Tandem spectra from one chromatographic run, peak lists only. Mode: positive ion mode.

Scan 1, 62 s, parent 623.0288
{"mass_to_charge": [125.9908, 144.9841, 204.0816, 208.9663, 262.1189, 269.9288, 290.9224, 291.9438, 309.9629, 310.2115, 312.9518, 336.9552, 351.9545, 370.9389, 374.9542, 389.2445, 391.9709, 393.9728, 415.9714, 423.0677, 442.5271, 452.0066, 455.9793, 457.0114, 465.0822, 475.9975, 477.9939, 478.5269, 480.3463, 540.0095, 541.0171, 558.0232, 559.0228, 561.1349, 599.4899, 623.0283], "abundance": [2160, 3456, 2962, 3087, 3210, 2654, 3765, 3147, 2222, 2284, 2284, 2901, 3765, 3087, 2716, 2222, 2407, 4444, 2222, 2654, 3333, 3765, 9380, 4444, 2345, 5924, 4198, 2470, 3456, 9999, 2531, 7285, 2531, 2470, 4075, 6972]}

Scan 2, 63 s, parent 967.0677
{"mass_to_charge": [130.0707, 250.0859, 307.2568, 466.0603, 599.7870, 625.0601, 681.9485, 699.8694, 728.0818, 736.3489, 747.1818, 758.6301, 804.7862, 808.0771, 824.6951, 836.6054, 904.1076, 911.4981, 917.8163, 921.5356, 922.0117, 922.1995, 923.0275, 923.1112, 923.9992, 925.0388, 925.5164, 925.7402], "abundance": [1428, 952, 762, 738, 595, 666, 857, 1571, 666, 714, 904, 1380, 547, 881, 666, 857, 1142, 643, 881, 809, 9999, 1000, 1523, 595, 690, 714, 643, 571]}

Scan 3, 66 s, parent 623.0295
{"mass_to_charge": [136.0617, 203.9850, 269.9319, 269.9842, 270.9714, 275.2122, 288.9355, 289.9433, 307.9607, 309.9523, 312.0204, 313.0078, 331.9566, 332.9606, 347.0083, 353.9597, 355.2211, 372.0421, 374.0308, 393.9810, 411.9915, 413.9587, 416.0077, 444.9680, 477.9930, 478.0441, 506.2188, 517.9679, 529.1702, 538.0393, 540.0032, 554.0939, 555.7187, 558.0048, 558.0671, 623.0319], "abundance": [4148, 3523, 3012, 3751, 2784, 3466, 3012, 2558, 3694, 2784, 2956, 2330, 2671, 2899, 2671, 3979, 3182, 3864, 2500, 3581, 3353, 2558, 2615, 3297, 4489, 3012, 3581, 2387, 2784, 3182, 4546, 2956, 3069, 4661, 3240, 9999]}

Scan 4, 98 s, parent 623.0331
{"mass_to_charge": [189.9632, 231.9105, 245.0784, 266.9326, 275.9151, 281.1367, 301.1480, 314.9522, 330.9363, 351.9533, 365.8722, 370.9580, 371.9617, 383.1468, 393.9727, 395.9953, 413.9832, 417.5052, 452.9749, 456.0071, 457.9850, 476.0039, 476.8760, 477.0027, 478.0011, 494.8922, 496.0027, 526.4167, 540.0016, 541.0066, 552.7194, 558.0082, 559.0225, 560.7159, 603.0333, 623.0346], "abundance": [3714, 2934, 2156, 3535, 2635, 2156, 2934, 3412, 3475, 2995, 5451, 3594, 2335, 2216, 5570, 2275, 3892, 2515, 2755, 3535, 2275, 2456, 1857, 2515, 4733, 2216, 3055, 2755, 5210, 3594, 3293, 8268, 2396, 2875, 2575, 9999]}

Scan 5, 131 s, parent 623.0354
{"mass_to_charge": [111.0784, 127.9887, 219.8834, 250.9665, 313.9791, 329.9568, 331.9594, 333.9115, 337.1812, 341.2412, 348.1052, 359.2786, 361.2783, 384.7785, 391.9667, 413.9829, 416.9432, 420.8380, 422.4747, 436.2144, 447.1383, 456.0049, 457.9803, 458.8698, 464.8204, 477.9856, 498.9817, 511.5188, 533.1419, 538.2163, 540.0103, 543.0137, 551.1266, 558.0172, 595.2384, 623.0439], "abundance": [3984, 3851, 3311, 4190, 4797, 3446, 3513, 4595, 3582, 3378, 2973, 3378, 3311, 3851, 3040, 4526, 3782, 3984, 3513, 3782, 2973, 3108, 3378, 4526, 3648, 9999, 3782, 4324, 3311, 3175, 9327, 5068, 3851, 3244, 2973, 8713]}

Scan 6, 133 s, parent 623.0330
{"mass_to_charge": [55.0748, 112.0526, 162.0603, 268.9825, 270.9159, 289.9298, 290.0043, 329.9642, 348.8846, 351.9582, 353.0031, 354.9328, 373.9680, 386.0236, 393.9568, 413.9750, 415.9875, 416.9733, 429.8365, 455.9898, 458.0359, 458.0870, 475.9872, 477.9813, 481.1350, 494.0103, 509.7224, 510.7726, 540.0058, 544.2700, 558.0194, 558.0425, 563.8173, 589.0619, 620.9814, 623.0289], "abundance": [3849, 3849, 3175, 3376, 4796, 3783, 3579, 2635, 2701, 2635, 2905, 3241, 4863, 2836, 4119, 6013, 3040, 3310, 4796, 3444, 3175, 5000, 6013, 2635, 3648, 3984, 3241, 2770, 9999, 3310, 2905, 3310, 2905, 2701, 2836, 9592]}

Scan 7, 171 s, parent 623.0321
{"mass_to_charge": [120.0799, 127.0819, 152.0572, 155.0791, 185.9680, 189.0906, 191.9573, 208.9606, 228.9775, 269.1260, 281.1133, 338.1055, 340.9881, 350.6505, 373.9481, 391.9748, 395.9676, 408.1476, 411.9796, 415.9754, 423.7384, 434.2532, 455.9740, 456.2112, 457.1960, 477.9970, 483.0161, 505.1954, 505.6601, 511.6180, 536.2448, 540.0038, 558.0170, 558.0784, 575.7932, 623.0364], "abundance": [3905, 2576, 2187, 4255, 2616, 2070, 2226, 2070, 2264, 2539, 2539, 2070, 2500, 2304, 2109, 1992, 2030, 2655, 2147, 2500, 3242, 2070, 2187, 5505, 2109, 2500, 2655, 2070, 2226, 2030, 1992, 9136, 3787, 2810, 2304, 9999]}

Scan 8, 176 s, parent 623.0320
{"mass_to_charge": [167.0941, 200.1312, 204.0789, 243.1592, 249.0904, 257.9552, 267.9372, 274.9157, 286.8649, 288.9391, 290.0823, 308.0517, 310.1136, 333.9518, 353.2125, 355.1989, 382.0233, 385.0130, 385.1846, 413.9632, 441.7122, 455.9753, 456.0145, 457.9870, 475.9950, 477.9879, 486.4211, 514.2789, 526.2483, 540.0048, 540.0493, 558.0224, 558.7692, 560.0245, 579.2998, 623.0300], "abundance": [2272, 2645, 2191, 3595, 2562, 1984, 2191, 2438, 2025, 2397, 3512, 3265, 2355, 2809, 2355, 2191, 2191, 2148, 2108, 2065, 2065, 2397, 2065, 2108, 2231, 2108, 2521, 2148, 2728, 6653, 2108, 2479, 2191, 2108, 2438, 9999]}

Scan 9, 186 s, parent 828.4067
{"mass_to_charge": [131.1155, 132.0709, 195.0819, 242.1492, 244.0867, 247.8306, 258.1114, 259.0927, 260.1305, 339.1897, 341.2108, 342.2003, 374.1038, 431.2015, 434.7006, 469.2796, 471.1739, 488.2006, 488.3339, 489.1982, 489.2964, 490.1904, 537.2623, 553.3069, 587.2688, 588.2719, 589.2866, 592.1678, 622.1458, 645.1465, 717.0742, 794.3694, 811.3929, 812.2405, 825.9763, 828.4163], "abundance": [964, 964, 1164, 2127, 909, 1073, 1400, 945, 1091, 982, 1418, 982, 1091, 1073, 927, 1018, 1545, 9999, 891, 3127, 1182, 1073, 1055, 1745, 2800, 1418, 1127, 982, 1055, 945, 909, 945, 1036, 909, 1000, 2981]}

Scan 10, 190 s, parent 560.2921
{"mass_to_charge": [86.0963, 117.0669, 130.0485, 143.1181, 145.1301, 161.0143, 164.9170, 171.1141, 213.0887, 215.1357, 241.0868, 243.1317, 245.1312, 250.1548, 257.8560, 259.0910, 260.0972, 266.1904, 277.1014, 278.1051, 285.2047, 286.9286, 300.1536, 300.2103, 303.0480, 318.1385, 320.8957, 325.1541, 359.0639, 387.2624, 390.1832, 412.2537, 413.2506, 448.2046, 454.9524, 484.8392], "abundance": [6811, 1538, 3100, 3054, 1357, 1471, 1583, 9999, 1448, 3733, 5903, 3960, 1380, 1471, 1742, 4523, 2556, 1991, 2330, 1448, 1628, 1471, 1426, 1742, 1720, 1493, 1538, 1471, 1561, 1832, 2217, 1380, 3823, 1402, 1426, 1448]}

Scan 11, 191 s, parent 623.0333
{"mass_to_charge": [102.0557, 125.9951, 129.1021, 130.0637, 131.0811, 136.0733, 155.0746, 171.1133, 204.0957, 212.9097, 231.1360, 261.1637, 283.1632, 341.9466, 344.9563, 373.9692, 393.9803, 394.9910, 413.9789, 415.9601, 445.0602, 452.8519, 453.5078, 455.9810, 456.2719, 471.2451, 516.2230, 537.9305, 540.0075, 540.7325, 548.2791, 558.0110, 559.9910, 579.2992, 600.7652, 623.0302], "abundance": [2897, 3004, 3223, 3114, 2567, 3333, 2950, 3387, 3496, 2677, 2731, 2621, 3223, 3223, 4043, 2950, 4152, 2567, 2897, 3114, 2950, 3277, 2841, 2677, 2950, 2731, 2950, 3387, 7264, 2841, 2897, 3114, 2621, 3060, 3933, 9999]}

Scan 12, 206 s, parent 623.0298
{"mass_to_charge": [110.0668, 124.0859, 169.0525, 186.1226, 268.1129, 288.2232, 306.1428, 358.1420, 360.1385, 361.3542, 366.7245, 396.2604, 408.0473, 429.1528, 430.3065, 436.9167, 441.3028, 455.9624, 463.2408, 504.7399, 509.1348, 519.5845, 520.4911, 526.1934, 532.7707, 536.8665, 541.0192, 542.7780, 546.9818, 558.2993, 585.1848, 604.1175, 606.0978, 608.7972, 621.3531, 623.0239], "abundance": [3333, 4602, 3333, 3572, 3572, 4128, 5871, 4922, 3096, 5316, 5239, 3175, 4286, 2778, 4444, 3017, 3412, 5080, 3888, 4128, 4525, 4525, 4444, 3017, 3730, 2936, 3254, 2778, 3175, 3572, 4128, 3649, 3730, 2857, 3811, 9999]}

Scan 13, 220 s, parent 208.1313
{"mass_to_charge": [89.0373, 100.0296, 105.0697, 114.9410, 118.9195, 120.0821, 121.0337, 138.9614, 142.0473, 148.0614, 160.0322, 167.0585, 168.0696, 173.9436, 181.0698, 182.0825, 183.0600, 183.0933, 183.2025, 184.0618, 196.0640], "abundance": [800, 1348, 1705, 926, 1031, 863, 1158, 926, 1200, 674, 989, 1179, 9999, 1327, 884, 1831, 695, 3095, 484, 969, 3979]}

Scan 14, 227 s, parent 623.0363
{"mass_to_charge": [113.0014, 115.0647, 127.0841, 149.8835, 159.0905, 168.1001, 173.0481, 235.1240, 239.1738, 243.1776, 248.9835, 265.0101, 273.1353, 283.1465, 292.1169, 297.0090, 297.2009, 309.0116, 318.8622, 319.1462, 320.1167, 346.1424, 353.9783, 394.0395, 411.9552, 425.4913, 433.2098, 457.9809, 469.2020, 470.9949, 478.0071, 507.7271, 540.0062, 540.9991, 558.0031, 617.7261], "abundance": [5936, 4451, 4297, 3748, 5000, 6484, 3984, 4687, 4842, 5624, 4297, 7890, 4139, 4451, 4451, 4375, 5154, 3906, 3748, 4609, 3827, 4297, 5624, 4530, 4530, 3906, 4842, 8830, 4297, 4297, 3827, 4139, 9999, 5154, 4297, 4063]}

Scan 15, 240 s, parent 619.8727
{"mass_to_charge": [143.0423, 170.1008, 187.0701, 208.9634, 226.9695, 233.0894, 300.1552, 302.9339, 323.9653, 344.6980, 353.9597, 369.8408, 375.0733, 379.0954, 393.9606, 394.1579, 404.1375, 408.8344, 413.9802, 414.9725, 415.9755, 418.9381, 430.1372, 437.8934, 455.9791, 467.4212, 477.7226, 493.3102, 499.1950, 501.0131, 540.0088, 540.9932, 541.0294, 558.0165, 584.7230, 608.3604], "abundance": [2956, 2473, 2849, 2741, 2956, 3171, 2258, 3278, 2634, 4624, 2473, 3064, 2527, 3601, 2312, 3440, 2312, 2527, 2473, 3064, 2527, 2365, 3278, 2795, 2688, 3764, 3979, 2419, 2580, 2258, 9999, 3872, 2795, 2312, 2419, 2258]}

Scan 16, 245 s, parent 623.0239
{"mass_to_charge": [185.1691, 186.9613, 239.0939, 243.1279, 249.1592, 272.0490, 296.9747, 300.9961, 302.1041, 309.9557, 311.9537, 317.0191, 323.0714, 341.3661, 357.2469, 373.1125, 373.9692, 379.0140, 390.9049, 414.1933, 442.9366, 454.8930, 467.3266, 478.9528, 503.0439, 526.2203, 540.0053, 540.9852, 558.0097, 558.0662, 566.8276, 585.8914, 602.0082, 604.2880, 620.7880, 623.0287], "abundance": [4314, 3855, 3595, 3660, 2744, 3530, 2876, 3007, 3397, 2809, 3267, 3267, 3072, 3790, 3725, 4183, 3397, 2809, 3462, 3986, 3660, 4051, 3397, 2876, 4183, 2876, 3397, 3202, 9999, 4183, 3202, 3660, 3595, 4248, 3397, 9999]}

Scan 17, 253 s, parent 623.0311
{"mass_to_charge": [72.0915, 155.0773, 195.1126, 200.9757, 215.0938, 267.0302, 288.0917, 289.9639, 306.2090, 331.0088, 339.0494, 348.0648, 350.0182, 369.0082, 370.1355, 387.9634, 413.9753, 415.9742, 416.4745, 418.7899, 427.8938, 429.1406, 434.9082, 443.9753, 445.2201, 455.9868, 462.0524, 473.1678, 477.9874, 481.2792, 486.0792, 501.2450, 540.0046, 540.9999, 575.1975, 623.0397], "abundance": [3138, 2964, 2964, 3486, 3312, 3022, 2674, 2848, 3486, 3486, 3428, 3428, 2790, 2674, 3893, 2848, 2964, 3312, 3428, 2906, 3370, 2964, 3718, 3951, 4939, 4883, 3428, 2848, 2848, 3718, 2848, 3718, 9999, 3312, 2732, 6741]}

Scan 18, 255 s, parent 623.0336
{"mass_to_charge": [125.9908, 158.0569, 167.9972, 195.0599, 201.0884, 269.9354, 274.9190, 301.0136, 302.9169, 304.8920, 309.1936, 315.1252, 321.2059, 329.9608, 331.2330, 340.9442, 347.2420, 356.8567, 371.9810, 403.4269, 413.9712, 415.9715, 475.9966, 477.9850, 478.9707, 486.8727, 494.9410, 496.0074, 521.2261, 530.1862, 540.0038, 541.0014, 558.0106, 558.0552, 560.0245, 623.0297], "abundance": [5297, 4016, 4869, 4869, 3674, 5041, 4102, 4102, 4271, 4699, 3760, 4869, 3843, 4357, 5127, 4271, 8287, 4185, 4271, 3674, 3843, 4185, 5552, 5811, 4271, 5297, 4527, 3674, 5041, 3843, 9737, 5383, 4185, 4102, 3760, 9999]}

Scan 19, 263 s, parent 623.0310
{"mass_to_charge": [119.0258, 194.9154, 204.9116, 207.9474, 220.1046, 284.8851, 285.8253, 287.9532, 303.0378, 309.9768, 311.9397, 353.9560, 359.2411, 369.1836, 373.1702, 388.8680, 393.9588, 408.8264, 411.9875, 413.9790, 416.9448, 426.0656, 450.9421, 475.9894, 477.9969, 489.0810, 505.0076, 522.0293, 525.1267, 539.9975, 541.0353, 543.9361, 558.0146, 593.3488, 620.1197, 623.0377], "abundance": [5518, 4718, 3438, 3359, 3199, 3438, 6718, 3438, 4477, 4797, 4879, 3519, 4797, 4237, 3438, 4639, 4079, 6078, 3278, 3598, 4000, 3519, 3598, 4718, 4000, 3917, 3519, 3917, 3359, 6958, 4237, 3680, 3519, 4477, 3278, 9999]}

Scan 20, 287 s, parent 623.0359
{"mass_to_charge": [99.9977, 112.0756, 157.0735, 192.1444, 270.9189, 275.1757, 279.1600, 308.9694, 314.8918, 324.2048, 335.4131, 339.9314, 373.9497, 382.1353, 393.0218, 393.9717, 400.8472, 411.9790, 413.9851, 415.9829, 431.3208, 433.9835, 438.0261, 439.4292, 443.0367, 454.0113, 475.9878, 478.0106, 490.1361, 519.1488, 531.3989, 535.1077, 539.9981, 540.9864, 584.5782, 623.0337], "abundance": [6486, 4503, 6037, 4684, 5496, 3693, 5407, 4236, 5945, 4955, 5856, 3513, 3604, 5137, 3423, 3873, 3513, 7297, 7568, 3513, 3784, 4143, 3513, 3966, 4955, 4414, 4325, 9999, 3966, 4236, 3604, 4236, 8650, 4503, 4955, 3873]}

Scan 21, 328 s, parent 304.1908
{"mass_to_charge": [104.0575, 120.0407, 130.0664, 131.0677, 132.0376, 138.9239, 144.0450, 156.0431, 156.0838, 158.0619, 159.0677, 160.0727, 162.0542, 174.0537, 176.0729, 176.1131, 177.0773, 177.1302, 183.0674, 184.0728, 188.1102, 196.0760, 197.0860, 198.0929, 201.1193, 202.0845, 203.1512, 226.1171, 230.1249, 240.1404, 244.0960, 268.1659, 286.1786, 287.1851, 288.1927, 304.1906], "abundance": [1649, 2077, 1905, 1734, 1263, 1520, 1434, 1456, 1606, 3213, 9999, 1221, 2612, 2761, 2634, 1520, 1285, 1391, 1799, 6039, 1905, 1328, 1157, 5590, 1627, 1285, 1242, 1221, 1564, 2098, 1434, 1712, 6381, 3213, 1413, 1242]}

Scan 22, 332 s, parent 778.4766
{"mass_to_charge": [158.0568, 180.9014, 185.0799, 221.0759, 260.1655, 261.1624, 343.2787, 355.2474, 359.0753, 371.1800, 397.1392, 402.9397, 431.2718, 455.0883, 475.1542, 494.1760, 495.3388, 517.2309, 547.2326, 551.3649, 554.2251, 558.0924, 563.9871, 587.0421, 596.2381, 605.2121, 606.0780, 609.0128, 635.4192, 643.0178, 685.2119, 688.8485, 702.8116, 720.1916, 734.4025, 741.3842], "abundance": [1016, 1334, 817, 876, 9999, 2829, 856, 856, 1514, 916, 1772, 1494, 796, 1056, 856, 936, 1095, 976, 1733, 1573, 936, 757, 976, 837, 876, 1036, 996, 1016, 777, 817, 777, 1135, 817, 757, 956, 897]}

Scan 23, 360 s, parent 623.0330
{"mass_to_charge": [107.0452, 124.0461, 184.0647, 198.9659, 201.0433, 285.1136, 287.1377, 288.0850, 294.1694, 319.0045, 322.2755, 337.0931, 338.2629, 341.1498, 343.1242, 359.2489, 371.2339, 387.1651, 389.1624, 413.7367, 423.0311, 424.2012, 433.0158, 433.1193, 488.3300, 492.0884, 502.4205, 522.7612, 540.0123, 549.2157, 556.1270, 559.0935, 563.0533, 579.0798, 602.2382, 620.9075], "abundance": [5834, 6943, 6111, 7221, 7221, 6250, 5274, 6666, 8885, 5690, 7637, 7914, 5690, 9999, 5973, 6111, 5552, 5552, 6250, 6250, 8469, 6389, 5973, 5413, 5274, 7914, 5690, 7082, 5552, 5834, 5413, 5552, 6943, 5973, 7221, 6666]}

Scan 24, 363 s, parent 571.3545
{"mass_to_charge": [94.1119, 117.9591, 118.8372, 174.0564, 181.0538, 198.0975, 221.9990, 246.0908, 260.1594, 284.2045, 286.1801, 286.2860, 287.1813, 287.2487, 288.1826, 289.0911, 289.1857, 304.0976, 311.9117, 334.1260, 338.2005, 338.7162, 344.0931, 347.1233, 372.1649, 378.9175, 386.9615, 386.9888, 387.3056, 395.0663, 419.2291, 437.2324, 459.2023, 472.7482, 515.3024, 546.0336], "abundance": [825, 696, 721, 593, 915, 683, 528, 734, 683, 670, 9999, 683, 3027, 657, 1083, 928, 644, 644, 554, 812, 567, 580, 889, 593, 567, 760, 709, 825, 709, 837, 541, 657, 554, 593, 644, 644]}

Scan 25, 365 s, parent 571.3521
{"mass_to_charge": [103.0199, 135.1174, 165.0498, 205.0255, 218.0305, 221.1203, 226.8319, 262.1446, 262.9498, 281.0900, 282.2042, 286.1347, 286.1792, 287.1859, 288.1817, 289.2034, 299.1747, 308.0411, 311.1784, 320.1877, 331.1135, 337.2581, 354.0833, 365.8532, 377.2516, 386.9380, 392.8647, 394.4581, 419.2087, 424.1313, 439.1798, 445.0353, 467.0820, 495.1664, 531.1843, 532.9954], "abundance": [796, 630, 615, 646, 691, 660, 660, 841, 796, 660, 615, 916, 9999, 1471, 676, 586, 1021, 1427, 826, 705, 660, 691, 601, 1141, 601, 630, 751, 886, 871, 1066, 705, 601, 691, 630, 646, 676]}

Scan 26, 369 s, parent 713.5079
{"mass_to_charge": [141.0286, 186.9123, 200.1224, 241.2563, 245.1061, 270.9680, 282.2751, 282.3216, 283.2909, 295.1038, 297.2761, 298.2433, 299.3049, 300.3066, 371.1260, 396.9843, 413.1419, 437.1933, 438.2012, 438.8836, 439.2085, 446.8019, 454.1693, 455.1387, 457.6696, 467.1184, 473.7898, 482.3954, 495.2144, 496.1084, 503.1016, 509.0220, 509.1027, 512.5665, 577.4823, 619.5055], "abundance": [598, 586, 735, 549, 549, 611, 1546, 1022, 985, 636, 885, 586, 9999, 2132, 586, 549, 598, 2954, 1047, 611, 686, 586, 598, 848, 611, 673, 611, 573, 573, 686, 785, 710, 636, 710, 673, 710]}

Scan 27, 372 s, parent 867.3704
{"mass_to_charge": [82.9444, 135.0042, 250.0951, 269.0998, 282.1773, 284.8951, 385.3169, 389.1698, 437.2008, 438.1834, 453.1657, 453.2327, 453.9058, 454.0922, 454.1664, 455.1641, 455.1736, 456.1573, 463.0266, 489.1337, 514.6256, 515.2526, 522.1428, 595.0057, 604.5471, 605.5422, 606.5379, 609.9990, 644.0262, 667.1880, 722.6153, 765.7304, 767.6072, 773.1906, 778.8498, 825.2025], "abundance": [1500, 1271, 792, 792, 1459, 917, 833, 1063, 1937, 1271, 9999, 875, 875, 1021, 4167, 1604, 2042, 979, 854, 917, 937, 958, 854, 812, 917, 937, 1083, 917, 1312, 1083, 812, 917, 854, 1271, 1083, 1000]}

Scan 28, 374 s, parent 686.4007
{"mass_to_charge": [111.1202, 126.0955, 155.0102, 164.9271, 185.1690, 187.0537, 236.2317, 265.1084, 270.1838, 272.2003, 273.2042, 273.2370, 274.2023, 313.1449, 342.9507, 367.1924, 398.0307, 410.8543, 420.8868, 425.1755, 437.1846, 443.2671, 456.9854, 495.8296, 499.4568, 577.9411, 584.4967, 592.6271, 595.2722, 595.6942, 620.8620, 648.3208, 648.4169, 669.4745, 683.2927, 683.3353], "abundance": [1504, 820, 1113, 1035, 1113, 1133, 1133, 1387, 840, 9999, 6113, 976, 1699, 898, 1289, 1230, 1035, 859, 859, 1133, 1680, 937, 859, 801, 859, 898, 996, 801, 996, 1055, 918, 801, 1016, 957, 1699, 1328]}

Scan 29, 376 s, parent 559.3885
{"mass_to_charge": [84.0815, 120.0886, 136.0060, 173.9802, 177.0163, 194.9014, 234.0614, 237.1828, 238.8848, 254.2489, 270.1017, 270.1840, 272.1995, 272.2555, 273.2053, 274.2081, 287.1541, 288.1935, 289.1978, 293.1512, 319.1745, 338.8110, 347.0378, 348.1533, 349.1554, 377.0429, 385.0944, 404.0974, 420.2346, 421.1315, 428.7900, 442.4890, 447.1635, 456.1232, 467.3651, 474.1621], "abundance": [1108, 827, 1123, 749, 749, 889, 764, 920, 1077, 811, 811, 3493, 9330, 811, 2168, 827, 780, 9999, 3838, 1170, 780, 764, 1014, 733, 936, 1108, 967, 827, 873, 1514, 780, 998, 796, 1014, 796, 998]}

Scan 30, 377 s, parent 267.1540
{"mass_to_charge": [66.0530, 106.0601, 107.0882, 114.0349, 120.0406, 124.0852, 127.0168, 128.0583, 132.9105, 144.0424, 145.0509, 158.0612, 159.0453, 159.0690, 160.0780, 165.9958, 167.0706, 168.0835, 170.0617, 172.0759, 183.0678, 184.0748, 185.0812, 185.1122, 186.0901, 194.0669, 196.0701, 198.0928, 203.1113, 210.0795, 210.1026, 211.1007, 227.1371, 237.0786, 252.9320, 265.1393], "abundance": [702, 485, 754, 558, 774, 506, 517, 537, 527, 661, 723, 774, 630, 2303, 599, 826, 764, 940, 506, 2851, 609, 9999, 4401, 713, 1147, 630, 506, 1725, 527, 527, 661, 589, 558, 568, 496, 713]}

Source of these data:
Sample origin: Pseudomonas aeruginosa
Mass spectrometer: maXis
Study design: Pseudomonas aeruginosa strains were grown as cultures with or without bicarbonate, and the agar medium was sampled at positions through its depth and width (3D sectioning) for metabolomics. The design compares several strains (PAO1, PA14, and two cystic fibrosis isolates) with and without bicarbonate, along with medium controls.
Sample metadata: strain: PACF09; treatment: no bicarbonate (control)
Data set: Bicarbonate and Pseudomonas 3D
